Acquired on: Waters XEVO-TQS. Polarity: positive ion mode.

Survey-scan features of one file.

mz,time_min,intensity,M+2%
278.602,4.13,3.2e6,-
166.987,4.13,3.1e6,-
191.705,4.13,2.9e6,-
191.962,4.13,2.7e6,-
171.149,4.13,2.1e6,-
192.218,4.14,3.4e6,-
121.198,4.14,3.4e6,-
192.154,4.14,3.1e6,-
96.733,4.14,3.0e6,-
113.000,4.14,2.9e6,-
113.128,4.14,2.5e6,-
96.861,4.14,2.5e6,-
133.942,4.14,2.4e6,-
56.193,4.16,3.6e6,-
56.257,4.16,3.6e6,-
192.410,4.16,3.2e6,-
131.124,4.16,2.3e6,-
87.959,4.18,3.2e6,-
121.070,4.18,3.1e6,-
182.932,4.18,3.0e6,-
156.036,4.18,2.7e6,-
199.326,4.18,2.7e6,-
143.612,4.18,2.7e6,-
175.120,4.18,2.5e6,-
143.548,4.18,2.5e6,-
56.321,4.18,2.2e6,-
159.366,4.18,2.1e6,-
103.906,4.18,2.1e6,-
138.617,4.19,2.5e6,-
171.085,4.19,2.5e6,-
131.252,4.19,2.4e6,-
55.809,4.21,3.3e6,-
88.279,4.21,3.0e6,-
166.154,4.21,2.7e6,-
121.005,4.21,2.6e6,-
218.985,4.21,2.5e6,-
112.936,4.21,2.4e6,-
120.749,4.21,1.8e6,-
131.893,4.23,2.9e6,-
123.567,4.23,2.8e6,-
85.333,4.23,2.2e6,-
144.957,4.24,3.6e6,-
182.804,4.24,3.2e6,-
139.257,4.24,2.6e6,-
123.503,4.24,2.6e6,-
84.949,4.26,3.6e6,-
185.110,4.26,3.0e6,-
113.256,4.26,2.9e6,-
167.051,4.26,2.8e6,-
61.317,4.26,2.6e6,-
182.996,4.26,2.6e6,-
96.669,4.26,2.6e6,-
121.134,4.26,2.1e6,-
128.755,4.26,2.0e6,-
122.350,4.28,3.3e6,-
120.813,4.28,3.0e6,-
165.578,4.28,3.0e6,-
99.359,4.28,2.7e6,-
142.523,4.28,2.5e6,-
88.151,4.28,2.4e6,-
87.703,4.28,2.1e6,-
118.956,4.28,2.0e6,-
141.435,4.28,1.9e6,-
173.967,4.28,1.8e6,-
116.074,4.29,3.7e6,-
141.050,4.29,3.7e6,-
125.937,4.29,2.1e6,-
159.302,4.31,3.6e6,-
104.162,4.31,2.9e6,-
118.444,4.31,2.8e6,-
198.622,4.31,2.4e6,-
86.486,4.31,2.3e6,-
130.227,4.33,3.2e6,-
98.334,4.33,2.9e6,-
166.794,4.33,2.6e6,-
175.055,4.33,2.3e6,-
177.361,4.33,2.2e6,-
167.243,4.34,3.3e6,-
173.198,4.34,2.8e6,-
100.128,4.34,2.6e6,-
173.262,4.34,2.4e6,-
219.177,4.34,2.1e6,-
177.169,4.36,4.5e6,-
140.986,4.36,4.0e6,-
115.818,4.36,3.3e6,-
130.099,4.36,2.7e6,-
87.895,4.36,2.7e6,-
171.149,4.36,2.6e6,-
88.215,4.36,2.2e6,-
172.750,4.36,2.0e6,-
140.538,4.38,3.1e6,-
116.202,4.38,3.1e6,-
132.149,4.38,2.7e6,-
171.277,4.38,2.1e6,-
98.206,4.39,4.7e6,-
123.695,4.39,4.1e6,-
74.382,4.39,3.4e6,-
121.005,4.39,2.7e6,-
126.065,4.39,2.6e6,-
116.458,4.39,2.4e6,-
195.292,4.39,2.4e6,-
121.582,4.39,2.2e6,-
140.474,4.41,4.7e6,-
85.269,4.41,3.0e6,-
145.341,4.41,2.8e6,-
99.807,4.41,2.8e6,-
129.203,4.41,2.5e6,-
112.936,4.41,2.4e6,-
96.605,4.41,2.4e6,-
115.690,4.43,3.5e6,-
120.877,4.43,3.3e6,-
140.602,4.43,3.3e6,-
99.935,4.43,2.4e6,-
148.543,4.44,2.4e6,-
128.819,4.44,2.4e6,-
98.398,4.46,2.6e6,-
87.831,4.46,2.4e6,-
144.316,4.46,2.2e6,-
87.767,4.46,2.1e6,-
130.035,4.48,3.3e6,-
129.779,4.48,3.0e6,-
177.425,4.48,2.5e6,-
166.666,4.48,2.4e6,-
140.794,4.49,3.8e6,-
115.882,4.49,3.7e6,-
149.248,4.49,3.6e6,-
85.333,4.49,3.4e6,-
141.307,4.49,3.3e6,-
145.277,4.49,3.0e6,-
170.893,4.49,2.7e6,-
195.356,4.49,2.7e6,-
218.985,4.49,2.5e6,-
148.927,4.51,3.0e6,-
112.168,4.51,2.9e6,-
185.302,4.51,2.5e6,-
170.125,4.51,2.0e6,-
124.144,4.53,4.3e6,-
148.671,4.53,4.2e6,-
97.630,4.53,3.4e6,-
99.999,4.53,3.3e6,-
167.243,4.53,3.0e6,-
96.669,4.53,2.7e6,-
182.740,4.53,2.6e6,-
120.941,4.53,2.4e6,-
143.996,4.54,3.5e6,-
156.100,4.54,2.9e6,-
113.000,4.54,2.7e6,-
216.680,4.54,2.4e6,-
172.942,4.54,2.4e6,-
129.971,4.54,2.2e6,-
177.361,4.54,2.1e6,-
142.523,4.56,3.8e6,-
171.021,4.56,2.8e6,-
174.863,4.56,2.6e6,-
171.277,4.56,2.5e6,-
148.607,4.56,2.5e6,-
143.612,4.58,3.3e6,-
111.976,4.58,3.3e6,-
198.686,4.58,3.0e6,-
173.006,4.58,2.9e6,-
142.459,4.58,2.5e6,-
113.256,4.58,2.3e6,-
155.780,4.58,2.2e6,-
199.262,4.60,5.2e6,-
166.282,4.60,3.1e6,-
126.001,4.60,2.9e6,-
165.706,4.60,2.9e6,-
126.193,4.60,2.1e6,-
99.807,4.60,2.0e6,-
97.950,4.61,4.6e6,-
85.141,4.61,4.4e6,-
199.326,4.61,3.0e6,-
115.626,4.61,2.7e6,-
144.124,4.61,2.5e6,-
99.935,4.61,2.2e6,-
181.844,4.61,2.2e6,-
120.621,4.61,2.1e6,-
140.922,4.63,4.6e6,-
97.053,4.63,4.0e6,-
97.694,4.63,4.0e6,-
143.868,4.63,3.7e6,-
217.448,4.63,3.1e6,-
55.616,4.63,3.0e6,-
198.622,4.63,2.9e6,-
121.582,4.63,2.8e6,-
97.246,4.65,3.7e6,-
198.750,4.66,4.4e6,-
183.060,4.66,2.9e6,-
217.320,4.68,4.3e6,-
113.064,4.68,3.0e6,-
182.996,4.68,2.9e6,-
144.573,4.68,2.9e6,-
156.420,4.68,2.8e6,-
129.075,4.68,2.1e6,-
216.936,4.70,4.3e6,-
84.757,4.70,3.5e6,-
84.821,4.70,3.5e6,-
182.868,4.70,3.2e6,-
96.669,4.70,3.2e6,-
100.128,4.70,3.1e6,-
136.055,4.70,3.0e6,-
84.565,4.70,2.9e6,-
135.799,4.70,2.8e6,-
148.863,4.70,2.7e6,-
135.991,4.71,5.3e6,-
141.178,4.71,4.5e6,-
217.192,4.71,4.3e6,-
56.257,4.71,3.5e6,-
112.232,4.71,3.5e6,-
96.797,4.71,3.4e6,-
183.124,4.71,2.8e6,-
126.129,4.71,2.5e6,-
125.937,4.71,2.2e6,-
61.188,4.71,2.1e6,-
194.971,4.73,5.4e6,-
55.937,4.73,4.2e6,-
97.566,4.73,3.6e6,-
122.350,4.73,3.6e6,-
55.809,4.73,3.4e6,-
149.120,4.73,3.3e6,-
118.444,4.73,3.1e6,-
144.252,4.73,3.0e6,-
185.046,4.73,2.8e6,-
87.959,4.73,2.6e6,-
170.765,4.73,2.6e6,-
111.783,4.73,2.5e6,-
195.356,4.75,4.8e6,-
195.035,4.75,4.7e6,-
217.256,4.75,4.6e6,-
195.228,4.75,3.9e6,-
96.989,4.75,3.5e6,-
165.834,4.75,3.4e6,-
125.873,4.75,2.9e6,-
135.927,4.75,2.7e6,-
143.548,4.75,2.7e6,-
129.715,4.75,2.6e6,-
112.936,4.75,2.5e6,-
121.005,4.75,2.2e6,-
139.321,4.75,2.2e6,-
195.164,4.76,4.4e6,-
123.567,4.76,3.8e6,-
195.292,4.76,3.7e6,-
141.307,4.76,3.7e6,-
97.118,4.76,3.4e6,-
138.617,4.76,3.3e6,-
55.681,4.76,3.3e6,-
159.302,4.76,3.1e6,-
125.104,4.76,2.9e6,-
87.831,4.76,2.4e6,-
194.907,4.78,4.8e6,-
144.957,4.78,4.4e6,-
84.885,4.78,4.0e6,-
194.715,4.78,3.4e6,-
142.523,4.78,3.2e6,-
279.434,4.78,3.0e6,-
183.252,4.78,2.6e6,-
216.808,4.80,4.5e6,-
85.013,4.80,4.0e6,-
97.310,4.80,3.7e6,-
160.583,4.80,3.5e6,-
195.420,4.80,3.3e6,-
96.861,4.80,3.2e6,-
194.779,4.80,3.1e6,-
166.346,4.80,3.0e6,-
194.651,4.80,3.0e6,-
177.425,4.80,2.3e6,-
142.587,4.81,5.4e6,-
216.744,4.81,3.6e6,-
194.843,4.81,3.6e6,-
217.384,4.81,3.2e6,-
126.065,4.81,3.0e6,-
170.253,4.81,2.6e6,-
96.605,4.81,2.6e6,-
217.000,4.83,4.4e6,-
217.064,4.83,4.2e6,-
124.848,4.83,4.0e6,-
170.893,4.83,2.1e6,-
195.099,4.85,4.3e6,-
60.932,4.85,2.3e6,-
176.721,4.85,2.1e6,-
216.680,4.86,3.9e6,-
199.198,4.86,3.8e6,-
85.333,4.86,2.5e6,-
164.041,4.86,2.2e6,-
217.448,4.86,2.1e6,-
138.937,4.88,3.6e6,-
199.454,4.88,3.5e6,-
121.005,4.88,3.1e6,-
142.395,4.88,2.9e6,-
182.868,4.88,2.6e6,-
140.538,4.88,2.6e6,-
198.686,4.88,2.1e6,-
143.420,4.90,4.6e6,-
97.886,4.90,4.0e6,-
87.447,4.90,3.3e6,-
185.238,4.90,2.9e6,-
219.113,4.90,2.6e6,-
166.794,4.91,3.9e6,-
123.951,4.91,3.8e6,-
138.617,4.91,3.3e6,-
112.296,4.91,3.1e6,-
156.420,4.91,2.7e6,-
113.256,4.91,2.3e6,-
120.813,4.91,2.1e6,-
173.391,4.91,2.0e6,-
142.651,4.93,5.7e6,-
141.114,4.93,4.4e6,-
141.243,4.93,4.2e6,-
84.565,4.93,3.0e6,-
98.334,4.93,2.8e6,-
120.941,4.93,2.8e6,-
120.749,4.93,2.3e6,-
129.779,4.93,2.1e6,-
140.730,4.95,3.9e6,-
182.740,4.95,3.2e6,-
121.582,4.95,3.0e6,-
130.035,4.95,3.0e6,-
113.192,4.96,3.6e6,-
143.676,4.96,2.9e6,-
111.847,4.96,2.8e6,-
111.655,4.96,2.3e6,-
167.179,4.98,4.1e6,-
85.077,4.98,3.9e6,-
116.138,4.98,3.6e6,-
184.597,4.98,3.5e6,-
97.822,5.00,5.5e6,-
148.735,5.00,3.2e6,-
182.996,5.00,2.6e6,-
55.552,5.00,2.4e6,-
166.090,5.01,4.1e6,-
149.055,5.01,3.4e6,-
161.287,5.01,3.2e6,-
171.149,5.01,3.2e6,-
139.321,5.01,2.9e6,-
148.799,5.01,2.7e6,-
125.809,5.01,2.5e6,-
145.277,5.03,3.6e6,-
85.205,5.03,3.6e6,-
176.849,5.03,3.3e6,-
115.690,5.03,2.5e6,-
144.252,5.03,2.5e6,-
165.770,5.05,4.6e6,-
125.168,5.05,4.3e6,-
123.567,5.05,3.7e6,-
143.484,5.05,3.7e6,-
113.000,5.05,3.2e6,-
171.085,5.05,2.8e6,-
149.248,5.05,2.6e6,-
185.366,5.05,2.3e6,-
182.868,5.05,2.2e6,-
167.307,5.06,3.5e6,-
149.184,5.06,3.3e6,-
123.631,5.06,3.1e6,-
126.001,5.06,3.0e6,-
96.733,5.06,2.9e6,-
144.829,5.06,2.9e6,-
126.193,5.06,2.8e6,-
173.455,5.06,2.7e6,-
185.302,5.06,2.4e6,-
97.246,5.08,4.3e6,-
166.987,5.08,4.0e6,-
176.977,5.08,3.8e6,-
97.566,5.08,2.5e6,-
126.129,5.08,2.5e6,-
96.605,5.08,2.2e6,-
182.932,5.10,4.8e6,-
172.814,5.10,3.9e6,-
144.637,5.10,3.8e6,-
278.602,5.10,3.4e6,-
60.420,5.10,2.8e6,-
183.316,5.10,2.5e6,-
111.527,5.10,2.4e6,-
84.629,5.10,2.4e6,-
140.858,5.11,3.9e6,-
144.765,5.11,3.4e6,-
182.164,5.11,2.4e6,-
144.060,5.13,3.8e6,-
216.872,5.13,2.8e6,-
183.124,5.13,2.7e6,-
160.775,5.13,2.6e6,-
261.441,5.15,4.7e6,-
110.503,5.15,3.9e6,-
84.757,5.15,3.9e6,-
176.913,5.15,3.5e6,-
120.813,5.15,3.3e6,-
184.917,5.15,3.1e6,-
142.395,5.15,2.2e6,-
199.326,5.16,2.9e6,-
121.198,5.16,2.3e6,-
111.911,5.18,3.4e6,-
122.350,5.18,2.7e6,-
125.681,5.18,2.7e6,-
183.252,5.18,2.5e6,-
124.272,5.20,5.5e6,-
239.541,5.20,4.4e6,-
97.758,5.20,4.1e6,-
125.809,5.20,3.9e6,-
145.213,5.20,3.5e6,-
170.829,5.20,3.4e6,-
125.745,5.20,3.1e6,-
